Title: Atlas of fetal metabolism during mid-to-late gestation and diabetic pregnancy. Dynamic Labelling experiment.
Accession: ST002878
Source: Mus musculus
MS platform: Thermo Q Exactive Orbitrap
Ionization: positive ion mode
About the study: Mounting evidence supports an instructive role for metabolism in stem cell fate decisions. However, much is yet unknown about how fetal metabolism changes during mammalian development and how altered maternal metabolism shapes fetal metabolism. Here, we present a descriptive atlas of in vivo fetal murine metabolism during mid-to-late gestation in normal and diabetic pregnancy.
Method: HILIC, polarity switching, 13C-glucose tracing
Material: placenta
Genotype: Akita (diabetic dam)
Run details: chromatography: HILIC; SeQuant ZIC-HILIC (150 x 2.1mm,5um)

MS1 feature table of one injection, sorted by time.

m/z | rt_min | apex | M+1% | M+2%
126.0910 | 5.67 | 2.3e4 | - | -
227.0782 | 5.67 | 1.5e4 | - | -
268.0876 | 5.67 | 1.3e4 | - | -
247.1278 | 5.67 | 1.3e4 | - | -
116.0548 | 5.67 | 8.6e3 | - | -
195.1220 | 5.67 | 7.6e3 | - | -
222.1116 | 5.67 | 6.4e3 | - | -
163.0748 | 5.67 | 5.5e3 | - | -
127.0751 | 5.67 | 5.1e3 | - | -
370.2318 | 5.67 | 3.9e3 | - | -
154.0259 | 5.72 | 5.5e4 | - | -
134.0808 | 5.72 | 4.8e4 | - | -
230.1321 | 5.72 | 4.7e4 | - | -
98.9189 | 5.72 | 4.1e4 | - | -
213.0149 | 5.72 | 4.0e4 | - | -
262.7568 | 5.72 | 3.7e4 | - | -
206.1016 | 5.72 | 3.2e4 | - | -
112.1080 | 5.72 | 2.6e4 | - | -
327.1567 | 5.72 | 2.1e4 | - | -
116.0840 | 5.72 | 2.0e4 | - | -
215.1382 | 5.72 | 1.8e4 | - | -
277.0937 | 5.72 | 1.7e4 | - | -
102.0551 | 5.72 | 1.6e4 | - | -
245.1057 | 5.72 | 1.6e4 | - | -
322.7122 | 5.72 | 1.5e4 | - | -
306.0793 | 5.72 | 1.4e4 | - | -
212.9553 | 5.72 | 1.4e4 | - | -
246.0939 | 5.72 | 1.3e4 | - | -
116.0598 | 5.72 | 1.1e4 | - | -
279.1578 | 5.72 | 1.1e4 | - | -
125.0959 | 5.72 | 1.0e4 | - | -
98.0602 | 5.72 | 1.0e4 | - | -
116.0522 | 5.72 | 1.0e4 | - | -
258.1324 | 5.72 | 9.9e3 | - | -
116.0885 | 5.72 | 9.3e3 | - | -
433.3288 | 5.72 | 8.6e3 | - | -
123.1166 | 5.72 | 8.1e3 | - | -
76.0397 | 5.72 | 7.7e3 | - | -
188.0911 | 5.72 | 6.5e3 | - | -
263.0516 | 5.72 | 5.4e3 | - | -
